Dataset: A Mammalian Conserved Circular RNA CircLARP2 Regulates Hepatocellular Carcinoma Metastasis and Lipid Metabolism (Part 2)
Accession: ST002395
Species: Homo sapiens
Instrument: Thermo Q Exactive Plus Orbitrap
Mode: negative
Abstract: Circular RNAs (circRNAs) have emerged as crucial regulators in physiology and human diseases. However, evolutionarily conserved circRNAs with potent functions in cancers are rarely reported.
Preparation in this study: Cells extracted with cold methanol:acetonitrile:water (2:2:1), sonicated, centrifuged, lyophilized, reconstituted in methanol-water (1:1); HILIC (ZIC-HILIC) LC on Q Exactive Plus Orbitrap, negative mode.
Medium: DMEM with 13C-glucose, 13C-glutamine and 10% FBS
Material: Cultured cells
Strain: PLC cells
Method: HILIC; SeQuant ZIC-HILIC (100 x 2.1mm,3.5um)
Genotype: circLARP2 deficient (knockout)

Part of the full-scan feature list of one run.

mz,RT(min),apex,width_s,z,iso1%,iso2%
376.903,0.59,9.5e5,3,-,-,-
132.868,0.60,1.9e7,2,-,-,-
136.863,0.60,5.3e6,2,-,-,-
208.037,0.60,2.4e6,2,-,-,-
176.009,0.60,1.1e6,1,-,-,-
218.874,0.60,9.7e5,1,-,-,-
210.034,0.60,9.3e5,1,-,-,-
134.865,0.60,1.8e7,2,-,-,-
150.078,0.60,1.2e7,3,-,-,-
231.003,0.60,1.1e7,1,-,-,-
209.021,0.60,1.1e7,2,-,-,-
268.801,0.60,1.1e7,1,-,-,-
270.798,0.60,6.8e6,1,-,-,-
266.804,0.60,6.7e6,1,-,-,-
124.007,0.60,4.4e6,2,-,-,-
288.962,0.60,3.9e6,1,-,-,-
211.018,0.60,3.6e6,2,-,-,-
233.000,0.60,3.5e6,1,-,-,-
152.883,0.60,2.9e6,1,-,-,-
210.842,0.60,2.7e6,1,-,-,-
290.959,0.60,2.4e6,1,-,-,-
272.795,0.60,2.3e6,1,-,-,-
228.996,0.60,2.3e6,1,-,-,-
208.845,0.60,2.3e6,1,-,-,-
207.014,0.60,2.2e6,2,-,-,-
393.908,0.60,1.9e6,1,-,-,-
326.759,0.60,1.7e6,1,-,-,-
208.018,0.60,1.7e6,2,-,-,-
328.756,0.60,1.6e6,1,-,-,-
230.000,0.60,1.5e6,1,-,-,-
169.834,0.60,1.4e6,2,-,-,-
132.068,0.60,1.3e6,2,-,-,-
214.048,0.60,1.3e6,3,-,-,-
348.917,0.60,1.2e6,1,-,-,-
132.049,0.60,1.2e6,1,-,-,-
212.839,0.60,1.2e6,1,-,-,-
167.837,0.60,1.2e6,1,-,-,-
391.911,0.60,1.2e6,1,-,-,-
406.876,0.60,1.1e6,1,-,-,-
242.080,0.60,9.5e5,2,-,-,-
451.867,0.60,9.4e5,1,-,-,-
324.762,0.60,9.4e5,1,-,-,-
227.993,0.60,9.3e5,1,-,-,-
151.062,0.61,5.7e7,3,-,-,-
168.043,0.61,2.1e7,3,1,4,1
149.056,0.61,1.1e7,3,-,-,-
133.052,0.61,9.6e6,2,1,4,8
150.059,0.61,8.6e6,2,-,-,-
218.035,0.61,6.5e6,2,1,6,33
106.069,0.61,6.0e6,3,-,-,-
215.033,0.61,5.2e6,2,1,8,31
148.052,0.61,4.3e6,3,-,-,-
136.043,0.61,3.1e6,2,-,-,-
146.046,0.61,2.5e6,2,-,-,-
131.045,0.61,1.7e6,2,-,-,-
147.049,0.61,1.3e6,3,-,-,-
245.090,0.61,1.3e6,2,-,-,-
105.066,0.61,1.7e6,2,-,-,-
160.061,0.62,1.9e6,2,1,9,-
430.097,0.62,1.9e6,4,1,17,22
336.069,0.63,1.6e6,5,-,-,-
351.072,0.64,5.4e6,5,-,-,-
352.076,0.64,3.3e6,5,-,-,-
346.055,0.64,2.0e6,4,1,31,-
353.079,0.64,1.7e6,4,-,-,-
333.059,0.64,1.2e6,5,1,13,-
272.090,0.64,7.8e6,2,-,-,-
273.093,0.64,4.9e6,2,-,-,-
331.055,0.64,3.9e6,5,1,4,-
287.066,0.64,3.8e6,2,1,2,32
267.073,0.64,2.9e6,2,1,30,-
274.097,0.64,2.3e6,2,-,-,-
136.034,0.64,2.0e6,2,-,-,-
194.096,0.64,1.6e6,2,-,-,-
286.062,0.64,1.5e6,2,-,-,-
270.083,0.64,1.3e6,2,-,-,-
329.049,0.64,1.1e6,6,-,-,-
284.055,0.64,1.0e6,2,-,-,-
251.089,0.64,1.0e6,2,-,-,-
285.059,0.64,1.0e6,2,-,-,-
192.089,0.64,9.9e5,2,1,15,-
135.031,0.65,4.2e6,2,-,-,-
330.052,0.65,1.5e6,5,-,-,-
308.067,0.65,1.3e6,2,-,-,-
271.087,0.65,1.2e6,2,-,-,-
137.038,0.65,1.1e6,2,-,-,-
328.045,0.65,1.0e6,5,-,-,-
349.066,0.65,9.9e5,4,-,-,-
137.027,0.66,2.5e6,3,-,-,-
197.808,0.66,1.3e8,5,1,2,49
195.811,0.66,1.1e8,5,-,-,-
160.842,0.66,9.5e7,3,-,-,-
162.839,0.66,8.8e7,3,1,3,32
201.802,0.66,1.4e7,5,1,2,9
193.815,0.66,6.6e6,5,-,-,-
158.846,0.66,5.7e6,3,-,-,-
166.833,0.66,2.8e6,4,-,-,-
180.061,0.66,2.3e6,3,-,-,-
161.842,0.66,2.2e6,3,-,-,-
196.811,0.66,2.1e6,5,-,-,-
178.054,0.66,2.0e6,3,-,-,-
205.839,0.68,4.3e6,8,1,3,103
209.834,0.68,1.4e6,8,-,-,-
163.847,0.68,1.4e6,6,-,-,-
161.850,0.68,1.2e6,8,-,-,-
127.870,0.73,2.1e6,10,-,-,-
272.090,0.74,3.2e6,2,-,-,-
273.094,0.74,2.0e6,2,-,-,-
267.073,0.74,1.2e6,2,1,26,-
274.097,0.74,9.6e5,2,-,-,-
133.052,0.74,3.8e6,2,-,-,-
125.873,0.74,3.5e6,10,-,-,-
257.819,0.76,1.0e6,10,-,-,-
255.822,0.76,1.0e6,10,-,-,-
121.033,0.78,2.8e6,2,-,-,-
136.910,0.82,1.3e6,70,-,-,-
180.899,0.82,1.1e6,73,-,-,-
126.881,0.85,1.4e6,73,1,3,69
148.061,0.86,1.6e6,183,-,-,-
310.002,1.01,9.6e5,2,1,12,5
218.103,1.04,5.6e6,2,1,10,1
146.939,1.12,4.4e6,70,-,-,-
102.949,1.12,1.2e6,69,-,-,-
158.082,1.12,1.9e6,3,1,8,-
190.928,1.21,2.9e6,70,-,-,-
207.931,1.21,1.0e6,90,-,-,-
307.856,1.28,1.1e6,67,-,-,-
145.051,1.36,1.6e6,3,1,6,-
235.926,1.38,1.5e6,98,-,-,-
172.098,2.03,1.1e7,2,1,9,1
186.113,2.30,4.8e7,2,1,10,-
254.101,2.30,3.2e6,2,1,11,-
173.082,2.38,3.8e6,2,1,9,-
118.030,2.44,1.5e6,2,1,7,-
261.134,2.45,1.1e6,2,1,14,-
181.054,2.45,1.0e6,16,1,7,-
200.129,2.45,3.4e6,2,1,11,-
171.066,2.49,1.6e6,2,1,8,-
187.097,2.54,9.6e6,2,1,10,1
209.079,2.54,1.9e6,2,1,9,-
138.020,2.56,1.7e6,2,1,6,-
214.145,2.60,1.2e6,2,1,12,-
365.118,2.68,4.0e6,2,1,19,4
287.140,2.68,1.0e6,2,1,19,-
201.113,2.71,9.6e5,2,1,9,-
228.160,2.77,1.5e6,2,1,14,-
231.932,2.91,1.1e6,113,-,-,-
242.176,2.95,7.4e6,2,1,15,1
329.233,3.08,1.5e6,4,1,19,-
249.113,3.09,2.8e6,2,1,16,-
193.087,3.16,1.4e6,2,1,13,-
737.191,3.17,2.0e6,2,1,37,70
374.245,3.21,2.8e6,2,1,22,3
420.250,3.21,2.7e6,2,1,28,3
134.895,3.23,2.2e6,23,-,-,-
227.048,3.27,4.6e6,2,1,11,33
114.934,3.34,1.1e6,51,-,-,-
116.928,3.35,2.1e7,146,-,-,-
117.929,3.37,2.4e6,139,1,8,-
239.129,3.43,2.0e6,2,1,15,-
195.139,3.43,1.2e6,2,1,14,-
200.859,3.44,2.3e6,78,-,-,-
221.155,3.44,1.5e6,2,1,15,-
293.176,3.45,9.8e6,2,1,19,2
236.105,3.45,2.2e6,2,1,14,-
361.163,3.45,1.3e6,2,1,22,-
293.176,3.52,1.2e6,2,1,18,-
395.244,3.55,7.1e6,2,1,26,3
194.082,3.62,1.7e7,2,1,11,-
827.004,3.64,1.6e6,2,1,57,24
394.296,3.72,4.0e6,2,1,25,3
146.923,3.72,1.2e6,165,-,-,-
257.095,3.77,1.2e6,2,1,17,32
266.103,3.80,3.9e6,2,1,14,-
269.131,3.87,3.9e6,8,1,17,-
360.276,3.90,2.3e6,2,1,23,-
277.181,3.93,9.5e5,2,1,19,-
239.067,3.95,9.7e5,2,1,10,-
233.155,3.98,2.7e7,2,1,16,1
134.895,3.99,1.4e6,9,-,-,-
277.144,4.10,4.0e6,2,1,20,2
422.328,4.23,2.0e6,2,1,28,4
315.254,4.31,2.8e6,2,1,20,3
221.155,4.31,1.8e6,2,1,14,-
192.929,4.37,2.1e6,158,-,-,-
293.212,4.43,2.1e6,2,1,20,-
250.145,4.45,2.8e6,2,1,15,-
298.145,4.45,1.9e6,2,1,21,-
295.228,4.45,1.6e6,4,1,20,-
222.841,4.53,2.1e6,122,-,-,-
284.878,4.57,2.1e6,112,-,-,-
293.212,4.58,2.0e6,2,1,19,2
174.956,4.58,1.8e6,192,-,-,-
260.916,4.58,1.0e6,130,-,-,-
396.891,4.59,2.3e6,90,-,-,-
328.904,4.59,1.9e6,112,-,-,-
255.233,4.62,1.1e6,2,1,16,7
297.243,4.63,3.9e6,2,1,20,2
541.325,4.68,3.1e6,2,1,28,9
538.315,4.68,2.4e6,2,1,29,12
515.310,4.68,1.1e6,2,1,27,14
277.144,4.69,9.3e5,2,1,15,-
265.148,4.71,6.4e6,8,1,14,6
295.228,4.72,1.4e6,2,1,22,-
450.263,4.75,2.0e6,2,1,30,12
453.273,4.75,9.9e5,2,1,29,14
311.202,4.76,9.1e6,2,1,25,3
297.243,4.81,4.1e6,4,1,20,-
295.228,4.82,2.9e6,4,1,18,-
524.278,4.82,2.3e6,2,1,34,14
527.289,4.82,1.3e6,2,1,34,14
541.325,4.82,2.9e6,2,1,26,8
538.315,4.82,1.7e6,2,1,30,15
588.331,4.83,1.8e6,2,1,32,10
591.341,4.83,1.2e6,2,1,28,-
347.172,4.84,5.5e6,2,1,18,7
301.166,4.84,2.1e6,2,1,11,7
567.341,4.89,1.3e6,2,1,31,-
564.331,4.89,1.2e6,2,1,31,9
453.273,4.89,1.0e6,2,1,29,13
450.263,4.89,1.6e6,2,1,29,12
500.278,4.90,1.0e7,2,1,31,11
503.288,4.90,4.7e6,2,1,30,12
568.266,4.90,1.7e6,2,1,32,12
524.278,4.93,1.7e6,2,1,36,19
295.228,4.93,1.5e6,2,1,23,-
356.187,4.96,2.5e6,2,1,25,-
312.909,4.96,1.6e6,118,-,-,-
476.278,4.96,1.5e6,3,1,22,7
299.259,4.99,1.1e6,2,1,19,8
500.278,5.03,7.9e6,2,1,35,13
503.288,5.03,3.1e6,2,1,38,17
568.266,5.03,1.1e6,3,1,38,15
476.278,5.10,1.1e6,3,1,30,13
299.259,5.12,1.4e6,2,1,16,6
198.931,5.18,2.0e6,90,-,-,-
398.886,5.21,9.3e5,91,-,-,-
356.187,5.28,4.7e6,2,1,23,4
543.341,5.28,3.3e6,2,1,27,13
540.331,5.28,3.2e6,2,1,31,14
311.169,5.28,3.1e6,15,-,-,-
553.374,5.28,2.3e6,2,1,45,-
551.368,5.28,1.9e6,2,-,-,-
555.381,5.28,1.7e6,3,1,24,-
552.371,5.28,1.5e6,2,-,-,-
550.364,5.28,1.5e6,2,-,-,-
297.243,5.28,1.2e6,3,1,22,-
549.361,5.28,1.1e6,2,-,-,-
548.358,5.28,1.0e6,2,-,-,-
353.200,5.30,1.1e6,7,1,22,-
316.948,5.33,3.6e6,75,-,-,-
384.935,5.33,1.9e6,69,-,-,-
112.986,5.34,8.1e6,94,-,-,-
248.960,5.34,4.7e6,75,-,-,-
180.973,5.34,2.0e6,79,-,-,-
452.923,5.34,1.4e6,63,-,-,-
520.910,5.34,1.1e6,35,-,-,-
452.278,5.38,2.0e6,3,1,29,13
455.289,5.38,9.7e5,2,1,36,16
397.226,5.39,1.1e6,7,1,22,-
569.357,5.42,8.6e6,3,1,28,15
566.346,5.42,7.9e6,3,1,31,17
637.344,5.42,1.5e6,2,1,28,16
634.334,5.42,1.4e6,3,1,35,18
543.341,5.46,2.1e7,3,1,30,-
540.331,5.46,1.9e7,3,1,30,14
553.374,5.46,1.4e7,2,1,43,-
551.367,5.46,1.2e7,2,-,-,-
555.381,5.46,1.1e7,2,1,26,-
552.371,5.46,8.7e6,3,-,-,-
550.364,5.46,8.7e6,2,-,-,-
549.361,5.46,7.1e6,2,-,-,-
548.357,5.46,6.1e6,2,-,-,-
557.387,5.46,5.5e6,2,1,15,25
465.301,5.46,3.6e6,2,1,30,6
546.351,5.46,3.4e6,3,-,-,-
547.354,5.46,3.1e6,3,-,-,-
608.318,5.46,2.0e6,3,-,-,-
621.361,5.46,1.6e6,3,1,39,-
483.320,5.46,1.3e6,2,1,24,11
623.368,5.46,1.2e6,3,1,27,-
480.310,5.46,1.1e6,2,-,-,-
611.328,5.47,2.1e6,3,-,-,-
545.347,5.48,2.3e6,3,-,-,-
619.355,5.48,1.2e6,3,-,-,-
478.294,5.51,7.7e6,2,1,31,15
481.304,5.51,4.2e6,3,1,30,22
546.281,5.51,1.2e6,3,1,37,15
520.265,5.55,2.4e6,2,1,28,14
461.308,5.55,1.7e6,2,-,-,-
460.305,5.55,1.7e6,2,-,-,-
469.335,5.55,1.3e6,2,1,15,29
523.276,5.55,1.1e6,2,1,33,20
452.278,5.55,1.4e7,2,1,31,15
455.288,5.55,6.5e6,2,1,34,19
465.321,5.55,3.6e6,2,1,48,-
463.315,5.55,3.1e6,2,-,-,-
495.348,5.55,2.8e6,2,1,32,7
467.328,5.55,2.8e6,2,1,32,-
462.312,5.55,2.2e6,2,-,-,-
464.318,5.55,2.2e6,2,-,-,-
458.298,5.55,1.0e6,2,-,-,-
579.390,5.59,9.4e5,3,1,57,-
569.356,5.59,8.9e6,3,1,28,22
566.346,5.59,6.5e6,3,1,34,22
637.344,5.59,1.4e6,3,1,35,27
634.334,5.59,1.1e6,3,1,35,25
483.310,5.66,1.7e6,4,-,-,-
614.269,5.67,1.0e6,3,1,33,21
478.294,5.67,1.5e7,3,1,30,17
481.304,5.67,9.0e6,3,1,28,-
546.281,5.67,2.5e6,3,1,30,16
549.291,5.67,1.5e6,3,1,32,25
452.923,5.72,2.2e6,15,1,8,-
328.904,5.72,1.9e6,22,-,-,-
520.910,5.72,1.5e6,10,-,-,-
588.898,5.72,1.2e6,10,1,12,-
396.891,5.73,2.3e6,17,1,7,42
260.916,5.73,9.2e5,22,1,5,-
524.336,5.75,7.9e6,2,1,31,6
527.346,5.75,1.3e6,2,1,29,10
592.323,5.75,1.3e6,2,1,30,8
144.923,5.79,9.2e5,71,-,-,-
312.909,5.80,1.1e6,16,1,21,-
284.877,5.81,1.6e6,21,-,-,-
222.841,5.81,1.5e6,22,-,-,-
325.184,5.83,3.7e6,20,-,-,-
550.351,5.86,1.8e6,3,1,33,7
572.258,5.86,1.3e6,3,1,29,9
436.283,5.86,2.3e7,2,1,25,6
439.293,5.86,6.2e6,2,1,21,8
504.271,5.86,3.5e6,2,1,23,7
449.327,5.86,2.8e6,2,1,29,-
451.334,5.86,2.1e6,2,1,20,-
447.320,5.86,2.1e6,2,1,47,-
445.313,5.86,1.4e6,2,-,-,-
293.179,5.86,1.2e6,10,-,-,-
536.208,5.86,1.1e6,2,1,29,15
507.281,5.86,1.0e6,3,1,26,9
453.340,5.86,9.7e5,2,1,17,22
327.233,5.88,5.1e6,2,1,24,4
529.361,5.88,2.6e6,3,1,27,11
539.395,5.88,1.8e6,2,1,39,-
541.402,5.88,1.5e6,3,1,24,-
537.388,5.88,1.5e6,2,1,55,-
526.351,5.88,2.2e6,3,1,32,15
271.228,5.89,1.8e6,3,1,17,-
190.928,5.94,1.6e6,67,-,-,-
530.286,5.95,1.2e6,3,-,-,-
465.309,5.97,2.7e6,3,1,24,-
462.299,5.97,7.1e6,3,1,29,8
555.377,5.97,1.4e6,3,1,24,21
552.367,5.97,1.2e6,3,1,26,15
146.938,6.00,1.1e6,68,-,-,-
303.233,6.03,2.6e7,2,1,22,3
403.158,6.03,1.3e6,2,1,32,-
371.220,6.04,2.6e6,2,1,23,3
200.859,6.04,1.5e6,19,-,-,-
439.208,6.04,1.1e6,2,1,25,-
367.264,6.08,1.0e6,2,1,30,-
379.158,6.18,9.9e5,3,1,23,-
279.233,6.19,2.9e6,3,1,20,-
480.309,6.19,2.0e6,3,1,30,23
429.195,6.21,1.3e6,3,1,35,-
452.923,6.23,2.7e6,6,-,-,-
520.910,6.23,2.1e6,5,1,9,-
394.890,6.23,1.1e6,12,-,-,-
405.264,6.26,1.2e6,2,1,22,-
581.406,6.28,1.4e6,2,-,-,-
585.419,6.28,1.1e6,3,1,23,-
568.362,6.29,3.6e6,3,1,33,-
571.372,6.29,2.7e6,3,1,32,-
583.412,6.29,1.5e6,2,1,40,-
573.379,6.29,1.3e6,2,1,42,26
580.402,6.29,1.2e6,2,-,-,-
570.369,6.29,1.1e6,2,-,-,-
579.399,6.29,1.1e6,2,-,-,-
582.409,6.29,1.1e6,3,-,-,-
329.249,6.36,3.1e6,2,1,26,8
497.367,6.36,1.0e6,3,1,35,-
485.326,6.37,1.8e6,3,1,50,30
616.284,6.37,1.0e6,3,1,35,26
480.309,6.37,1.3e7,3,1,30,24
483.319,6.37,3.7e6,3,1,38,-
548.297,6.37,2.4e6,3,1,31,21
493.353,6.37,1.7e6,3,-,-,-
495.360,6.37,1.7e6,3,1,50,-
490.343,6.37,1.7e6,3,-,-,-
492.350,6.37,1.7e6,3,-,-,-
494.356,6.37,1.4e6,3,-,-,-
491.346,6.37,1.2e6,3,-,-,-
488.336,6.37,1.1e6,3,-,-,-
339.200,6.48,3.1e6,18,1,22,5
306.919,6.49,1.2e6,18,-,-,-
238.932,6.49,9.9e5,18,-,-,-
388.253,6.50,9.4e5,11,1,30,-
334.906,6.53,1.1e6,18,-,-,-
180.973,6.54,2.9e6,49,-,-,-
552.367,6.58,1.6e6,3,1,36,-
305.248,6.60,1.3e6,3,1,22,17
